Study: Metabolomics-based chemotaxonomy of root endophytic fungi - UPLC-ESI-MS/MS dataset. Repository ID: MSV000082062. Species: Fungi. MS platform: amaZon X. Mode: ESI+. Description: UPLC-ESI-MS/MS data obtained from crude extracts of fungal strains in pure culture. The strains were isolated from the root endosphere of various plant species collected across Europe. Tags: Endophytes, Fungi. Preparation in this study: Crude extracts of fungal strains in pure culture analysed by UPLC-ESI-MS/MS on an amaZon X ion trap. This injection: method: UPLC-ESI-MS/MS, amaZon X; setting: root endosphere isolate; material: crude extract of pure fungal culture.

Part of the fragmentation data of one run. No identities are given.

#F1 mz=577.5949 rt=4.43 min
mz	RelativeIntensity [%]
177.047	58.8
189.010	29.3
207.105	12.3
215.048	35.4
221.093	39.6
239.086	36.6
251.120	25.2
252.061	18.0
266.081	14.0
283.089	62.5
295.100	45.5
308.242	37.3
327.135	51.4
339.083	56.2
340.101	13.4
383.167	47.6
399.087	12.8
401.279	15.3
422.173	12.5
427.193	22.5
448.209	27.1
470.970	14.4
489.218	67.7
514.772	11.7
515.141	11.8
533.222	100.0
540.242	17.0
559.425	21.6

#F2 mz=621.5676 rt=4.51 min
mz	RelativeIntensity [%]
171.053	20.9
177.090	42.7
186.954	20.4
195.063	49.3
215.041	85.6
233.037	47.0
239.112	66.3
251.052	44.5
260.022	19.3
283.124	58.3
283.291	23.1
294.898	26.4
303.153	32.7
339.096	61.5
353.150	29.1
401.119	24.3
427.195	72.4
445.230	22.1
459.015	46.4
471.222	40.4
489.254	60.1
515.272	43.9
533.197	68.1
559.803	31.6
577.295	80.3
578.250	100.0
579.108	24.1
603.356	39.2

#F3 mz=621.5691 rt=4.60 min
mz	RelativeIntensity [%]
177.078	89.3
214.838	19.6
215.094	20.0
221.084	75.1
239.066	46.7
258.979	24.5
259.991	25.3
283.067	55.1
295.144	45.8
371.192	60.7
379.178	23.0
383.173	38.6
427.092	21.0
427.284	28.1
489.203	53.2
491.897	20.2
515.216	36.0
521.928	21.2
533.223	94.2
547.897	30.3
577.204	100.0
593.492	26.6
601.835	20.7
602.841	25.0
603.112	43.8
603.365	19.9
604.070	39.8
605.129	20.5

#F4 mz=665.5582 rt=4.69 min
mz	RelativeIntensity [%]
215.155	24.7
221.074	16.7
238.938	19.5
239.143	15.7
251.210	15.6
259.197	16.5
283.030	26.1
295.138	27.2
326.210	17.6
334.054	17.4
371.131	23.2
383.198	19.5
427.270	56.4
445.266	18.7
471.061	20.5
471.299	17.1
551.288	31.1
552.142	28.9
553.285	15.0
577.210	67.6
601.052	16.9
604.261	22.1
608.338	21.8
609.373	25.2
621.282	100.0
632.992	16.0
634.991	16.7
647.298	25.7

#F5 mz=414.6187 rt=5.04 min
mz	RelativeIntensity [%]
126.156	28.0
130.866	22.0
145.016	37.1
147.123	16.1
157.107	38.2
159.125	23.5
165.021	22.4
168.053	38.1
183.079	16.7
197.071	27.1
206.153	27.3
207.239	24.9
207.990	16.0
209.116	21.3
211.116	18.9
222.172	17.3
228.137	17.9
271.022	16.4
342.309	18.0
343.223	50.0
356.019	18.6
359.241	21.0
366.318	18.6
382.280	18.3
384.261	51.1
396.322	100.0
398.249	52.6
399.386	23.7

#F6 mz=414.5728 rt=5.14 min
mz	RelativeIntensity [%]
133.085	12.3
143.106	22.2
147.051	18.6
198.993	16.7
207.180	17.2
208.993	13.6
211.081	33.4
222.147	13.0
243.053	18.4
251.131	17.3
257.089	23.5
302.037	20.0
303.147	13.2
334.991	12.8
352.171	20.1
359.946	13.3
377.116	23.3
377.997	12.7
379.164	32.8
395.005	34.5
395.746	26.2
396.275	100.0
397.028	41.0
397.218	17.9
398.262	26.6
399.284	30.7
406.168	26.2
406.697	15.5

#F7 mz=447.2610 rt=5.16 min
mz	RelativeIntensity [%]
181.111	4.1
209.144	37.1
210.148	4.1
237.140	100.0
238.138	18.7
265.098	26.1
266.098	4.7
411.146	4.6
429.157	10.7
430.255	3.6

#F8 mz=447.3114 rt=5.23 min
mz	RelativeIntensity [%]
181.099	4.5
209.150	34.1
210.118	6.1
237.143	100.0
238.121	18.6
265.062	19.3
266.181	3.5
410.927	2.9
411.212	4.8
428.377	2.3
429.185	22.2
430.166	9.4

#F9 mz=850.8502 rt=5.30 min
mz	RelativeIntensity [%]
378.313	4.3
396.327	27.6
397.350	9.9
558.337	3.7
704.420	100.0
705.411	47.3
706.398	12.4

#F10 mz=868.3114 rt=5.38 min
mz	RelativeIntensity [%]
394.321	3.9
396.352	2.0
412.325	24.7
413.341	8.5
414.336	4.7
720.436	54.8
721.389	41.0
722.407	36.5
723.379	13.8
850.502	7.3
851.458	4.7
866.484	100.0

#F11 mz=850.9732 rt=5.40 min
mz	RelativeIntensity [%]
371.007	4.0
396.300	21.1
435.023	5.7
560.261	4.8
567.147	4.0
577.153	4.8
610.053	4.3
646.584	6.2
649.054	5.4
674.240	5.4
704.404	100.0
705.427	44.7
706.380	25.2
742.244	4.5
757.616	5.5
767.043	4.1
787.969	11.5
804.202	10.6
812.778	4.0
813.975	7.7
819.894	5.3
820.090	8.0
821.109	8.6
831.089	9.4
831.957	10.8
832.161	4.6
833.001	19.4
848.467	13.7

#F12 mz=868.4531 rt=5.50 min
mz	RelativeIntensity [%]
412.291	3.2
414.320	22.2
415.378	5.0
576.288	2.9
577.321	2.8
720.457	6.6
721.355	3.2
722.417	100.0
723.376	42.5
724.354	10.9
724.558	2.3
850.471	2.6
866.508	14.1

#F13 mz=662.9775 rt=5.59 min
mz	RelativeIntensity [%]
341.029	91.9
342.021	38.4
343.019	100.0
344.029	23.0
345.016	2.4
551.183	2.4
643.010	3.1

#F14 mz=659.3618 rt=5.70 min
mz	RelativeIntensity [%]
264.106	2.1
322.959	3.5
339.934	2.5
340.993	100.0
342.032	17.3
343.080	12.7
396.011	2.1
397.804	3.0
486.103	2.2
540.356	3.0
542.428	2.4
571.928	2.4
581.209	2.3
612.020	2.3
614.209	2.0
621.970	4.0
632.959	2.0
639.797	4.0
640.105	9.5
640.290	2.5
641.297	12.0
642.214	5.5

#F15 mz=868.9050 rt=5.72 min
mz	RelativeIntensity [%]
378.310	8.0
379.391	5.0
380.312	42.3
381.308	11.4
394.296	4.1
395.233	3.8
396.342	5.4
398.338	12.6
412.334	6.0
414.277	19.6
415.272	3.8
416.391	7.0
560.363	11.9
561.349	3.8
576.245	3.5
704.469	6.8
706.448	39.0
707.437	16.0
708.322	4.9
720.437	16.5
721.367	9.0
722.409	83.5
723.411	32.1
724.409	51.7
850.457	21.5
851.512	6.5
852.385	4.0
866.451	100.0

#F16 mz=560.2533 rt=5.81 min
mz	RelativeIntensity [%]
366.353	3.3
380.311	10.2
381.337	3.4
396.394	8.2
397.319	3.6
398.343	88.9
399.319	20.7
456.331	22.7
457.275	5.4
542.335	100.0
543.300	35.2
544.340	7.3
558.273	6.4

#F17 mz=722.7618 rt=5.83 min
mz	RelativeIntensity [%]
366.244	4.4
380.345	11.1
398.316	49.1
399.379	15.2
400.336	2.2
414.351	2.1
560.334	100.0
560.473	11.3
561.340	43.8
562.330	5.1
576.303	2.8
631.412	2.0
690.329	2.6
704.384	16.9
705.363	8.7
706.360	2.6
720.381	5.2

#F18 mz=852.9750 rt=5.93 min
mz	RelativeIntensity [%]
380.330	3.7
398.326	20.9
399.325	6.2
560.371	3.0
706.419	100.0
706.890	3.0
707.412	45.8
708.419	9.8

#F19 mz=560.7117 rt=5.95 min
mz	RelativeIntensity [%]
168.084	2.5
169.084	2.1
380.309	13.4
397.242	3.0
398.308	100.0
399.421	15.8
542.360	3.9
543.309	4.9
544.290	4.3

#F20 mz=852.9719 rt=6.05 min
mz	RelativeIntensity [%]
380.325	3.8
398.337	23.4
399.365	5.7
560.353	3.7
706.467	100.0
707.399	49.6
708.382	12.5
850.472	2.3

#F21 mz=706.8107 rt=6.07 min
mz	RelativeIntensity [%]
253.166	2.5
366.210	3.5
367.314	2.8
380.260	6.9
381.317	2.1
398.330	45.3
399.277	10.2
560.356	100.0
561.332	34.9
562.265	3.3

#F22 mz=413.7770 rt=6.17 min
mz	RelativeIntensity [%]
129.093	5.1
133.135	9.0
141.160	5.0
142.134	9.5
150.016	4.9
153.075	10.5
169.049	13.5
176.100	5.6
179.062	6.4
181.087	6.5
185.063	9.4
195.054	4.9
196.080	6.7
209.010	4.6
210.087	5.9
221.002	8.6
223.129	8.5
251.120	30.9
281.084	5.6
377.183	8.3
382.273	55.9
383.281	5.1
394.325	26.9
395.326	11.1
396.307	100.0
397.190	31.4
398.342	8.6
412.268	6.7

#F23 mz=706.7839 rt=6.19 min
mz	RelativeIntensity [%]
380.315	10.6
381.290	3.9
398.309	42.5
399.330	11.3
558.435	3.1
560.334	100.0
561.312	37.7
562.304	8.4
688.355	4.7
704.360	10.7

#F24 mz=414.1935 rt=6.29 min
mz	RelativeIntensity [%]
143.055	2.2
145.118	2.0
173.012	3.1
199.088	2.2
267.049	5.0
268.092	2.5
382.269	3.8
394.150	3.1
396.309	75.2
397.290	38.8
398.249	2.6
412.273	100.0

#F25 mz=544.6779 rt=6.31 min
mz	RelativeIntensity [%]
157.126	2.8
253.204	2.1
277.117	6.1
366.338	11.8
367.317	5.3
380.305	24.3
381.295	6.4
384.326	3.1
398.312	100.0
399.338	27.4
426.267	2.3
440.309	2.8
528.305	3.8

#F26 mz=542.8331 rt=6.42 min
mz	RelativeIntensity [%]
380.292	15.0
381.314	6.8
398.360	2.8
440.353	100.0
441.312	29.9
442.380	6.1

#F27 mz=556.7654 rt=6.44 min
mz	RelativeIntensity [%]
274.015	2.7
380.307	11.3
381.358	3.1
398.328	5.3
412.326	5.1
440.297	100.0
440.492	10.1
441.326	43.7
442.305	6.0
456.266	4.0
457.297	2.1
509.331	7.1
511.379	2.1
512.328	3.0
539.283	6.9
540.251	9.0

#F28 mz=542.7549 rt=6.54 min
mz	RelativeIntensity [%]
366.273	2.6
380.302	15.3
381.300	5.1
382.312	2.4
398.330	3.3
439.358	2.8
440.322	100.0
441.321	31.4
442.344	7.7

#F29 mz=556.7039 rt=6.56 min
mz	RelativeIntensity [%]
380.333	8.2
381.316	7.2
398.301	7.0
410.368	2.1
412.315	7.3
413.354	3.3
440.324	100.0
441.327	34.4
442.367	7.7
456.377	3.3
538.314	2.5
539.329	14.2
540.292	7.9

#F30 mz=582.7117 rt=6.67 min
mz	RelativeIntensity [%]
366.283	2.5
380.331	17.6
381.377	6.4
440.335	100.0
441.319	28.1
442.314	6.8

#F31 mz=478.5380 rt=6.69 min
mz	RelativeIntensity [%]
213.072	2.4
301.003	2.6
331.057	4.4
373.201	5.5
379.369	10.7
380.327	100.0
381.259	33.5
382.227	3.8
398.316	52.1
399.338	11.6
419.204	4.4
421.186	5.0
432.117	2.8
436.076	3.4
437.067	2.7
442.131	3.9
443.171	6.3
444.317	2.5
447.170	2.9
449.126	4.6
453.918	2.6
459.046	8.2
459.312	4.6
460.212	6.4
461.004	5.8
461.277	3.7
461.837	2.4
462.203	2.8

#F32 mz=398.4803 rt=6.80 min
mz	RelativeIntensity [%]
119.024	21.6
126.092	36.0
130.046	14.7
131.042	21.8
135.104	16.3
150.115	14.0
151.175	16.6
155.036	15.1
157.071	40.7
158.051	22.4
159.117	21.7
169.065	20.6
183.090	30.3
197.000	19.4
199.209	17.8
206.094	22.9
211.108	19.5
225.170	29.9
253.163	62.5
326.199	22.9
327.176	100.0
328.274	20.8
339.221	15.2
368.366	13.9
369.334	15.4
382.277	81.5
383.244	31.2
396.324	28.0

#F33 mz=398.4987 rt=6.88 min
mz	RelativeIntensity [%]
117.043	16.0
126.121	31.5
129.121	32.6
133.135	13.4
142.035	13.7
143.090	13.3
145.063	27.7
150.014	22.0
155.048	13.1
157.070	100.0
159.072	46.1
169.023	21.6
171.084	17.5
183.042	35.3
197.114	26.2
211.141	15.1
212.146	19.0
224.119	16.0
253.134	98.8
254.075	20.8
327.258	76.6
328.218	38.1
369.331	17.1
380.341	33.6
382.239	91.8
383.248	61.9
384.227	14.0
396.422	80.0

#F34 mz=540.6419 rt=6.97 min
mz	RelativeIntensity [%]
366.330	2.7
380.357	12.6
381.304	4.4
426.316	7.7
439.287	2.1
440.329	100.0
441.336	26.7
442.331	4.8

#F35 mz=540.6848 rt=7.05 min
mz	RelativeIntensity [%]
380.310	13.6
381.285	6.7
382.314	2.1
398.289	2.1
426.307	11.4
427.349	3.6
440.357	100.0
441.308	26.8
442.342	5.0
522.151	2.2
523.261	2.5

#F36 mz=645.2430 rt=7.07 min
mz	RelativeIntensity [%]
218.241	5.5
219.067	6.6
233.109	27.5
234.186	7.9
268.103	37.2
291.039	18.7
334.064	9.2
335.104	14.0
352.091	100.0
353.082	12.1
378.089	80.5
379.138	12.3
395.088	76.3
395.738	3.8
396.123	9.3
472.331	5.3
511.147	3.5
557.259	16.7
583.283	3.7
585.942	6.6
599.337	4.1
603.300	16.7
604.928	4.6
626.293	3.4
627.167	14.4
628.253	20.8
629.268	8.9
643.259	72.4

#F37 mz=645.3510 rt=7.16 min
mz	RelativeIntensity [%]
197.050	6.7
215.096	4.7
216.068	4.1
233.112	25.9
250.077	4.8
251.130	8.6
268.168	36.3
291.088	11.7
335.075	14.0
352.132	75.1
353.074	18.2
378.132	88.6
379.145	14.8
393.084	4.2
393.922	4.1
395.104	90.2
396.125	4.4
598.241	4.8
603.279	4.1
608.017	3.9
610.227	3.8
622.834	4.1
626.090	4.5
627.268	19.5
627.930	6.6
628.298	8.3
629.278	5.5
643.292	100.0

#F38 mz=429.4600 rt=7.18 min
mz	RelativeIntensity [%]
139.071	4.0
150.064	10.4
208.987	4.4
245.094	5.2
247.199	12.3
248.203	6.5
258.174	5.8
271.149	4.6
273.164	4.7
287.205	5.3
297.162	7.2
305.080	4.6
316.300	6.6
326.105	4.1
327.220	4.0
333.200	4.7
347.139	4.8
372.012	4.4
381.210	4.0
383.151	5.3
393.232	26.2
394.266	8.0
395.158	8.3
398.291	4.3
410.242	9.8
411.256	100.0
412.254	47.2
413.202	20.2

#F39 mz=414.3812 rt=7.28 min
mz	RelativeIntensity [%]
142.080	3.4
149.174	2.4
150.125	100.0
151.108	9.1
157.120	4.5
159.072	3.6
162.196	2.8
164.111	5.7
176.098	6.4
178.142	7.0
190.113	2.6
191.119	4.9
197.123	5.2
204.143	77.8
205.124	10.7
253.188	10.6
271.168	3.6
326.140	2.8
341.293	2.8
354.284	2.4
368.301	2.9
382.279	57.1
383.252	17.2
396.293	92.8
397.271	23.6
397.376	3.4
398.342	5.9
412.349	23.7

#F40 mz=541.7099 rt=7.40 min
mz	RelativeIntensity [%]
380.271	4.1
396.309	11.0
397.244	4.4
424.383	2.8
426.307	5.5
440.369	15.7
441.379	6.1
495.363	100.0
496.357	35.4
497.334	9.3
510.258	2.1
521.806	2.4
522.215	2.9
523.228	4.1
524.200	4.5
525.157	3.2

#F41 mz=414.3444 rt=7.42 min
mz	RelativeIntensity [%]
127.983	9.6
145.080	18.1
150.085	52.1
157.119	9.3
174.101	11.1
197.030	12.6
204.133	82.6
205.170	19.5
219.138	11.2
227.098	19.1
244.953	9.9
253.193	20.3
269.042	7.9
271.202	8.6
291.022	9.4
332.147	8.3
356.217	10.0
369.076	9.1
370.982	10.9
378.295	9.8
382.286	55.6
383.270	50.4
394.292	27.3
395.169	79.6
396.243	100.0
397.331	42.1
398.240	20.5
412.300	40.9

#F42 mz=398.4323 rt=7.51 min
mz	RelativeIntensity [%]
119.057	21.5
145.038	26.1
150.097	22.4
157.059	65.2
159.081	52.9
164.166	34.9
166.144	100.0
171.043	36.9
192.057	19.5
226.060	19.1
227.073	89.9
253.119	65.8
271.169	19.7
294.143	19.5
326.149	19.6
327.279	73.3
329.246	21.3
368.236	22.5
378.129	28.6
378.936	24.8
379.225	45.6
379.936	19.8
380.237	49.7
381.195	65.0
382.227	41.6
383.215	45.4
383.409	20.5
396.297	74.8

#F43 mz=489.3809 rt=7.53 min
mz	RelativeIntensity [%]
165.061	20.8
279.177	36.2
309.056	20.3
361.089	22.7
371.199	20.6
372.158	19.4
375.206	20.0
384.161	26.6
411.216	23.7
412.253	19.6
425.203	21.3
429.225	99.8
429.994	18.3
441.225	19.2
442.060	20.8
446.099	20.8
447.077	19.7
448.182	28.5
452.162	26.0
453.292	49.9
454.197	34.7
455.226	30.2
455.455	33.6
470.234	80.8
471.226	84.3
472.256	100.0
472.961	57.1
473.232	19.1

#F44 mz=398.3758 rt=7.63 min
mz	RelativeIntensity [%]
145.096	47.1
157.063	57.9
171.117	29.3
173.093	20.8
185.227	29.0
197.088	28.5
213.075	22.8
227.033	71.2
243.100	21.7
253.116	46.5
255.129	21.9
271.227	55.3
327.213	30.2
327.385	23.4
339.237	23.3
341.113	30.4
362.116	30.0
378.289	39.2
378.997	23.8
379.244	61.1
380.195	31.8
381.286	59.6
382.364	49.0
383.199	36.0
383.356	21.4
384.219	26.0
388.198	34.7
396.321	100.0

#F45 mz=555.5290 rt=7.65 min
mz	RelativeIntensity [%]
255.189	3.5
280.022	3.5
378.276	3.5
379.247	4.3
380.286	7.1
381.220	3.7
396.257	3.5
411.167	5.1
413.180	15.2
418.805	4.0
426.195	5.6
441.183	11.2
475.361	10.0
476.388	3.9
479.084	3.7
507.837	3.6
509.365	100.0
510.342	36.1
511.083	4.5
512.892	5.5
513.282	7.3
536.254	12.2
537.229	12.4
538.114	5.0
538.308	8.6
538.843	4.4
539.249	32.7
545.096	4.0

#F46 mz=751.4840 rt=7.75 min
mz	RelativeIntensity [%]
279.090	4.6
287.113	5.2
292.144	8.1
310.298	5.4
311.087	3.8
323.106	8.3
340.114	100.0
341.186	6.0
358.116	38.8
358.386	5.2
358.664	5.9
359.108	11.8
376.085	12.2
376.454	8.1
376.725	4.1
377.040	8.6
377.770	4.7
378.230	6.1
398.156	7.4
495.210	4.9
497.241	3.7
632.242	4.4
688.270	6.1
719.291	5.3
732.800	4.5
733.943	6.7
734.260	4.2
740.585	4.4

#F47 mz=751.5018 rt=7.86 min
mz	RelativeIntensity [%]
253.138	2.2
281.137	2.8
292.145	18.6
293.143	3.4
310.135	2.6
311.126	2.7
322.181	4.1
330.219	10.3
340.200	55.2
341.236	8.0
358.130	100.0
359.128	19.2
376.157	5.5
376.836	3.1
377.186	2.3
715.236	5.8
716.308	3.3
719.218	2.3
721.240	2.0
731.334	9.8
732.212	6.9
732.824	2.1
733.225	5.4
734.176	3.7

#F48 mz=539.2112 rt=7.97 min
mz	RelativeIntensity [%]
296.070	10.4
313.301	10.7
363.200	13.2
396.311	100.0
398.195	19.1
405.196	18.1
426.381	12.1
428.463	14.5
440.359	10.9
441.145	11.4
452.170	11.6
453.148	13.0
463.236	12.5
466.151	11.7
475.145	14.0
479.180	26.3
480.199	28.6
487.252	11.0
495.275	35.1
496.985	16.2
502.228	19.3
519.450	13.2
520.179	49.9
521.131	28.6
521.381	19.6
522.323	24.8
522.925	10.4
527.804	11.6

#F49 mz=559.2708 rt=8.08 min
mz	RelativeIntensity [%]
193.056	3.9
210.977	4.2
220.006	5.4
288.061	3.7
290.013	3.7
306.073	21.3
307.057	91.6
308.048	70.2
309.082	44.2
310.179	4.7
325.745	4.3
354.776	3.1
426.241	5.6
444.143	3.3
445.070	4.5
470.088	14.6
471.200	8.4
488.150	100.0
489.126	27.0
490.196	3.6
491.132	4.1
499.147	7.9
500.158	4.6
512.022	3.6
515.089	9.9
516.103	4.3
533.970	3.2
540.177	9.4

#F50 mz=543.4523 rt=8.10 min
mz	RelativeIntensity [%]
257.036	15.2
268.798	15.1
290.065	17.0
291.053	32.9
308.084	42.1
309.010	28.6
309.984	24.8
310.738	39.1
311.090	25.5
311.957	18.5
312.926	18.8
313.775	14.3
315.791	13.8
334.178	20.3
334.834	22.2
335.217	38.1
336.006	100.0
336.840	41.6
454.108	62.4
472.146	54.9
473.033	28.7
473.242	17.9
474.133	26.9
501.201	29.6
524.164	93.9
525.188	88.3
526.045	37.1
527.190	38.3

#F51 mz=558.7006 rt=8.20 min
mz	RelativeIntensity [%]
203.168	10.7
263.967	17.0
274.035	59.3
275.042	7.2
276.065	13.5
277.060	5.8
292.033	7.7
306.063	12.2
307.049	17.3
308.044	11.0
320.048	100.0
321.051	23.4
338.131	7.0
361.103	11.7
455.024	9.2
457.188	14.5
488.103	16.7
489.144	8.2
493.181	5.6
494.217	88.4
495.209	25.0
512.193	8.7
522.232	6.1
539.094	5.9
539.632	6.4
539.915	17.7
540.207	32.5
541.188	10.9
